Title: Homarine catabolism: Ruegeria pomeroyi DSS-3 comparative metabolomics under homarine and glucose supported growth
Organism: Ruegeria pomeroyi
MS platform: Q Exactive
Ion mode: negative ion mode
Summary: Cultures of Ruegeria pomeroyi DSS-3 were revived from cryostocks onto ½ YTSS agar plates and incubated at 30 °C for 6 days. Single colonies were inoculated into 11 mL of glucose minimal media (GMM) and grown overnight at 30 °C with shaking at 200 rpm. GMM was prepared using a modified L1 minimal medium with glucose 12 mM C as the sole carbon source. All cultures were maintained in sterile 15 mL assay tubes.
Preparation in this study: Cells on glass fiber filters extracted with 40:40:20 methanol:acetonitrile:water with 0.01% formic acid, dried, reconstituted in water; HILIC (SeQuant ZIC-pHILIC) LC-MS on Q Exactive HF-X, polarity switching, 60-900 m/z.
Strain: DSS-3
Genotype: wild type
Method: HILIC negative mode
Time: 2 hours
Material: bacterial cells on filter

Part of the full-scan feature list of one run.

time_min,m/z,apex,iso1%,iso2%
17.88,191.093,3.5e4,-,-
17.90,200.094,4.6e4,-,-
17.90,156.056,4.0e4,-,-
17.90,115.006,3.5e4,-,-
17.91,61.037,3.9e4,-,-
17.93,148.961,4.0e4,-,-
17.94,188.057,4.6e4,-,-
17.96,165.018,4.4e4,-,-
17.96,85.039,3.8e4,-,-
17.98,336.899,6.6e4,-,-
17.99,112.984,3.2e5,-,-
17.99,84.989,4.8e4,-,-
18.02,158.934,3.4e4,-,-
18.04,66.009,3.3e5,-,-
18.04,118.941,2.0e5,-,-
18.04,98.955,2.0e5,-,-
18.04,74.993,1.4e5,-,-
18.04,248.973,1.1e5,-,-
18.04,100.945,8.1e4,-,-
18.07,61.036,9.4e4,-,-
18.07,71.013,3.9e4,-,-
18.07,117.091,3.8e4,-,-
18.09,213.074,1.3e5,-,-
18.10,82.040,2.7e5,-,-
18.10,110.035,2.5e5,-,-
18.10,108.019,2.2e5,-,-
18.10,138.066,1.9e5,-,-
18.10,76.987,1.1e5,-,-
18.10,84.019,9.9e4,-,-
18.10,151.050,6.4e4,-,-
18.10,210.078,6.2e4,-,-
18.10,162.078,6.0e4,-,-
18.10,358.881,5.6e4,-,-
18.10,188.057,5.0e4,-,-
18.10,126.030,4.8e4,-,-
18.10,116.958,4.5e4,-,-
18.10,147.030,4.0e4,-,-
18.10,146.024,3.8e4,-,-
18.10,72.992,3.6e4,-,-
18.10,135.019,3.6e4,-,-
18.14,191.093,4.7e4,-,-
18.14,162.030,4.4e4,-,-
18.14,200.057,4.3e4,-,-
18.14,283.637,4.2e4,-,-
18.18,214.081,1.4e5,-,-
18.22,61.004,5.0e4,-,-
18.22,95.060,4.6e4,-,-
18.22,61.007,3.8e4,-,-
18.22,228.089,3.8e4,-,-
18.23,135.067,4.3e4,-,-
18.23,180.077,4.1e4,-,-
18.27,129.055,3.7e4,-,-
18.28,184.062,7.0e4,-,-
18.28,146.054,6.1e4,-,-
18.28,61.026,4.7e4,-,-
18.28,156.041,3.4e4,-,-
18.30,72.008,5.7e4,-,-
18.30,217.073,4.0e4,-,-
18.31,61.017,1.6e5,-,-
18.31,61.036,9.4e4,-,-
18.31,61.027,5.5e4,-,-
18.33,120.056,2.9e5,-,-
18.33,82.040,2.1e5,-,-
18.33,161.046,1.1e5,-,-
18.33,202.073,1.1e5,-,-
18.33,120.019,6.6e4,-,-
18.33,135.030,6.1e4,-,-
18.33,76.003,5.7e4,-,-
18.33,151.062,5.7e4,-,-
18.33,141.030,5.5e4,-,-
18.33,185.082,5.5e4,-,-
18.33,156.056,5.5e4,-,-
18.33,94.003,5.3e4,-,-
18.33,200.094,4.4e4,-,-
18.33,196.062,3.7e4,-,-
18.33,99.055,3.7e4,-,-
18.34,116.024,1.0e5,-,-
18.34,158.046,5.0e4,-,-
18.34,183.067,4.9e4,-,-
18.34,174.078,4.7e4,-,-
18.34,147.030,4.7e4,-,-
18.34,159.030,3.7e4,-,-
18.34,103.039,3.5e4,-,-
18.36,112.050,3.5e4,-,-
18.38,160.062,5.1e4,-,-
18.38,61.026,4.6e4,-,-
18.38,162.030,4.5e4,-,-
18.41,61.009,7.0e4,-,-
18.41,320.896,5.6e4,-,-
18.41,71.013,3.9e4,-,-
18.43,112.003,3.3e4,-,-
18.44,137.046,5.6e4,-,-
18.44,176.046,3.7e4,-,-
18.47,61.036,8.7e4,-,-
18.47,193.072,6.4e4,-,-
18.47,226.819,5.3e4,-,-
18.47,132.019,4.6e4,-,-
18.47,85.039,3.9e4,-,-
18.47,115.006,3.6e4,-,-
18.49,156.995,4.6e4,-,-
18.49,205.073,4.6e4,-,-
18.49,235.121,4.0e4,-,-
18.52,199.170,4.9e4,-,-
18.54,164.983,3.6e4,-,-
18.55,173.957,4.1e4,-,-
18.62,176.046,4.3e4,-,-
18.62,135.067,4.2e4,-,-
18.62,188.057,3.6e4,-,-
18.65,61.009,6.9e4,-,-
18.67,61.001,2.1e5,-,-
18.67,61.016,1.4e5,-,-
18.67,94.040,3.8e4,-,-
18.67,176.082,3.5e4,-,-
18.68,156.056,3.9e4,-,-
18.68,358.881,3.4e4,-,-
18.70,66.008,2.5e5,-,-
18.70,90.009,1.4e5,-,-
18.70,177.077,1.2e5,-,-
18.70,116.024,1.1e5,-,-
18.70,146.035,1.0e5,-,-
18.70,164.082,5.4e4,-,-
18.70,76.003,4.7e4,-,-
18.70,225.089,4.5e4,-,-
18.70,203.093,4.5e4,-,-
18.70,141.030,3.9e4,-,-
18.70,156.996,3.9e4,-,-
18.70,174.078,3.9e4,-,-
18.70,176.057,3.9e4,-,-
18.70,153.030,3.4e4,-,-
18.72,151.062,4.2e4,-,-
18.72,204.089,4.1e4,-,-
18.75,280.904,3.7e4,-,-
18.75,165.041,3.5e4,-,-
18.77,72.992,5.4e4,-,-
18.77,144.974,4.6e4,-,-
18.78,117.091,3.7e4,-,-
18.80,61.015,3.8e4,-,-
18.80,116.958,3.7e4,-,-
18.81,61.017,1.2e5,-,-
18.86,88.003,1.7e5,-,-
18.86,61.016,1.2e5,-,-
18.86,183.067,4.2e4,-,-
18.86,103.039,3.8e4,-,-
18.86,194.905,3.7e4,-,-
18.88,92.032,4.7e4,-,-
18.88,213.088,3.7e4,-,-
18.88,242.961,3.7e4,-,-
18.90,198.954,1.3e5,-,-
18.91,188.939,3.4e4,-,-
18.95,124.051,2.3e5,-,-
18.95,119.060,7.9e4,-,-
18.95,137.046,6.1e4,-,-
18.95,94.003,5.9e4,-,-
18.95,135.030,4.9e4,-,-
18.95,135.019,4.9e4,-,-
18.95,151.062,4.3e4,-,-
18.95,230.105,4.1e4,-,-
18.95,158.046,3.9e4,-,-
18.95,138.987,3.6e4,-,-
18.95,142.040,3.5e4,-,-
18.95,149.054,3.5e4,-,-
18.96,216.089,6.6e4,-,-
18.96,200.094,5.3e4,-,-
18.96,61.005,4.0e4,-,-
19.01,258.921,1.2e5,-,-
19.03,155.058,4.0e4,-,-
19.03,141.066,3.6e4,-,-
19.04,237.124,4.8e4,-,-
19.04,115.006,3.6e4,-,-
19.06,276.932,5.6e4,-,-
19.06,358.881,3.9e4,-,-
19.07,61.016,1.3e5,-,-
19.07,61.002,8.6e4,-,-
19.07,132.019,4.0e4,-,-
19.07,162.078,3.7e4,-,-
19.14,180.957,3.5e4,-,-
19.16,164.983,5.2e4,-,-
19.16,61.010,3.9e4,-,-
19.17,226.819,4.5e4,-,-
19.17,61.026,4.1e4,-,-
19.19,126.030,4.7e4,-,-
19.19,184.062,4.4e4,-,-
19.19,115.050,3.8e4,-,-
19.21,196.062,4.6e4,-,-
19.22,61.017,1.0e5,-,-
19.24,61.115,1.3e5,-,-
19.24,214.081,1.1e5,-,-
19.24,298.914,9.1e4,-,-
19.24,174.078,4.6e4,-,-
19.24,158.035,4.2e4,-,-
19.24,226.822,4.1e4,-,-
19.24,168.077,3.4e4,-,-
19.25,61.001,1.9e5,-,-
19.35,128.009,3.6e4,-,-
19.37,162.078,3.8e4,-,-
19.37,115.002,3.5e4,-,-
19.39,61.017,1.9e5,-,-
19.39,129.055,5.0e4,-,-
19.40,214.080,1.2e5,-,-
19.40,61.009,9.6e4,-,-
